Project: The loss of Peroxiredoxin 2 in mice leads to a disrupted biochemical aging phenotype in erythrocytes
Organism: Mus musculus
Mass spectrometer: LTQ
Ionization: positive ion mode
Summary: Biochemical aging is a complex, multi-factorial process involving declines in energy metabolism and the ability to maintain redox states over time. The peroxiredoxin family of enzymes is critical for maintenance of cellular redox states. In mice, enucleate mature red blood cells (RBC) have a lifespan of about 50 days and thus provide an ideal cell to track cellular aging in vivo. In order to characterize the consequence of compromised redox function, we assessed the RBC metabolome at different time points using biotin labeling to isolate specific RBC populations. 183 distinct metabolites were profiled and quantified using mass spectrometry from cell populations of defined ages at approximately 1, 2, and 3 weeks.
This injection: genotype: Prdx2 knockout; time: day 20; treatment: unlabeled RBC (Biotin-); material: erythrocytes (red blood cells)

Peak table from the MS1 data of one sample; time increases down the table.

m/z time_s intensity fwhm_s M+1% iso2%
331.9 368 4.8e4 6 - -
831.6 368 4.2e4 4 - -
302.1 368 3.5e4 6 - -
638.1 368 3.2e4 3 - -
897.3 368 3.0e4 2 74 -
333.9 368 2.8e4 9 - -
269.2 368 2.7e4 19 - -
431.4 368 2.7e4 10 - -
740.4 368 2.5e4 5 59 -
863.2 368 2.4e4 5 - -
449.5 368 2.3e4 6 - -
343.8 368 2.0e4 4 - -
266.1 368 1.7e4 21 - -
698.2 368 1.7e4 5 - -
921.4 368 1.5e4 3 - -
375.4 368 1.5e4 5 - -
502.2 368 1.5e4 6 - -
626.3 368 1.4e4 3 - -
460.1 368 1.4e4 3 - -
710.4 368 1.3e4 5 - -
859.1 368 1.1e4 4 - -
350.5 368 9.0e3 4 - -
637.5 369 6.0e4 3 - -
407.4 369 5.2e4 18 - -
100.2 369 5.2e4 38 - -
805.7 369 4.8e4 9 - -
332.8 369 4.6e4 11 - -
746.5 369 3.3e4 5 - -
888.8 369 2.6e4 2 - -
803.9 369 2.4e4 3 - -
285.2 369 1.9e4 8 - -
691.0 369 1.9e4 3 - -
860.4 369 1.8e4 5 - -
216.1 369 1.8e4 5 - -
902.4 369 1.8e4 8 - -
371.2 369 1.7e4 3 - -
640.2 369 1.6e4 2 - -
664.3 369 1.4e4 6 - -
645.8 369 1.4e4 3 - -
141.1 369 1.3e4 10 - -
731.3 369 1.2e4 4 - -
884.3 369 1.2e4 2 - -
685.2 369 1.0e4 3 - -
203.8 369 3.3e4 3 - -
776.4 369 3.3e4 5 64 -
413.4 369 3.1e4 9 - -
861.5 369 2.8e4 3 - -
895.5 369 2.8e4 5 - -
222.2 369 2.5e4 11 - -
388.2 369 2.2e4 7 - -
372.2 369 1.7e4 9 - -
916.3 369 1.7e4 6 85 -
274.2 369 1.7e4 8 - -
576.3 369 1.2e4 3 - -
557.5 369 9.8e3 4 - -
660.3 369 8.9e3 6 - -
615.5 369 6.5e4 2 36 -
328.1 369 3.9e4 5 - -
404.6 369 3.7e4 3 - -
752.4 369 3.4e4 7 - -
432.6 369 3.0e4 2 - -
235.1 369 2.7e4 6 - -
900.0 369 2.5e4 4 - -
334.8 369 2.5e4 5 - -
214.2 369 2.3e4 8 - -
745.6 369 2.2e4 2 - -
400.2 369 1.9e4 14 - -
438.1 369 1.9e4 4 - -
262.1 369 1.7e4 6 - -
923.6 369 1.4e4 3 - -
733.4 369 1.2e4 5 - -
897.7 369 1.2e4 4 - -
444.2 369 1.2e4 8 - -
451.3 369 1.1e4 6 - -
596.1 369 1.0e4 5 - -
224.0 370 6.2e4 16 - -
312.3 370 5.4e4 2 - -
593.4 370 5.0e4 2 24 -
192.0 370 4.2e4 7 - -
232.1 370 3.7e4 18 - -
862.1 370 3.0e4 11 - -
335.9 370 3.0e4 4 - -
268.2 370 2.9e4 12 - -
408.6 370 2.8e4 2 - -
233.0 370 2.0e4 8 - -
547.3 370 1.7e4 3 - -
566.2 370 1.7e4 2 - -
711.5 370 1.6e4 6 - -
600.1 370 1.6e4 9 - -
250.3 370 1.5e4 4 - -
464.2 370 1.5e4 6 - -
564.2 370 1.4e4 9 - -
840.6 370 9.5e3 5 - -
426.2 370 5.8e4 18 38 -
218.2 370 3.8e4 8 - -
273.1 370 2.3e4 17 - -
378.3 370 2.3e4 3 - -
797.8 370 2.2e4 4 - -
507.3 370 2.0e4 8 - -
263.0 370 1.9e4 6 - -
846.2 370 1.7e4 4 - -
696.2 370 1.7e4 4 - -
712.7 370 1.7e4 4 - -
645.3 370 1.7e4 2 - -
282.2 370 1.6e4 8 - -
463.5 370 1.4e4 6 - -
893.5 370 1.2e4 5 - -
223.1 371 6.0e4 16 - -
484.1 371 4.1e4 6 - -
382.2 371 3.5e4 12 - -
298.1 371 3.3e4 6 - -
321.0 371 3.2e4 3 - -
783.8 371 2.7e4 4 - -
747.5 371 2.6e4 2 - -
700.3 371 2.6e4 6 - -
701.1 371 2.0e4 3 - -
718.5 371 1.8e4 5 - -
510.3 371 1.6e4 5 - -
548.4 371 1.6e4 3 - -
771.4 371 1.5e4 2 - -
488.8 371 1.0e4 2 - -
558.0 371 9.7e3 4 - -
179.1 371 6.0e4 15 - -
304.7 371 5.2e4 7 - -
750.4 371 3.3e4 4 - -
704.8 371 3.2e4 6 - -
439.4 371 3.1e4 8 - -
384.4 371 2.9e4 18 - -
316.9 371 2.8e4 4 - -
345.2 371 2.6e4 7 - -
446.9 371 2.6e4 2 46 -
524.3 371 2.5e4 2 - -
443.8 371 2.5e4 4 - -
284.2 371 2.4e4 11 - -
898.6 371 2.3e4 3 - -
511.4 371 2.3e4 4 - -
526.1 371 2.2e4 3 - -
821.8 371 2.2e4 4 - -
584.0 371 2.1e4 3 - -
521.0 371 1.9e4 6 - -
357.2 371 1.9e4 8 - -
734.5 371 1.8e4 6 - -
735.6 371 1.6e4 8 - -
365.3 371 1.6e4 12 - -
275.2 371 1.4e4 10 - -
666.5 371 1.4e4 4 - -
460.4 371 1.2e4 2 - -
493.1 371 1.2e4 5 - -
579.5 371 1.2e4 6 - -
518.3 371 1.1e4 4 - -
728.4 371 1.1e4 4 - -
696.7 371 1.0e4 4 - -
527.3 371 5.8e4 2 - -
824.9 371 3.7e4 5 - -
549.9 371 3.6e4 3 - -
796.6 371 3.0e4 6 - -
191.1 371 2.9e4 11 - -
334.3 371 2.9e4 4 - -
773.5 371 2.3e4 2 - -
260.2 371 1.9e4 6 - -
226.4 371 1.9e4 7 - -
872.1 371 1.8e4 3 - -
253.1 371 1.5e4 31 - -
471.0 371 1.3e4 4 - -
829.8 372 6.0e4 5 - -
412.5 372 4.9e4 9 - -
749.6 372 4.3e4 6 - -
528.2 372 3.7e4 6 - -
739.5 372 3.3e4 3 - -
377.3 372 2.9e4 15 - -
767.4 372 2.8e4 12 - -
379.3 372 2.2e4 6 - -
343.1 372 1.9e4 7 - -
704.0 372 1.9e4 4 - -
249.1 372 1.8e4 4 - -
906.4 372 1.8e4 10 - -
838.4 372 1.7e4 5 - -
238.1 372 1.6e4 8 - -
538.2 372 1.5e4 4 - -
314.1 372 1.5e4 9 - -
708.6 372 1.5e4 3 - -
452.2 372 1.2e4 3 - -
754.6 372 1.2e4 3 - -
804.8 372 4.9e4 6 - -
436.6 372 4.7e4 5 - -
304.0 372 4.4e4 11 - -
255.2 372 3.1e4 10 - -
364.3 372 3.1e4 2 - -
834.5 372 2.8e4 7 - -
729.8 372 2.7e4 6 - -
892.2 372 2.6e4 4 - -
874.4 372 2.6e4 4 - -
297.1 372 2.6e4 12 - -
894.4 372 2.2e4 5 - -
782.9 372 2.0e4 5 - -
449.3 372 1.9e4 5 - -
335.1 372 1.9e4 3 - -
757.5 372 1.8e4 4 - -
884.5 372 1.5e4 3 - -
640.5 372 1.4e4 5 - -
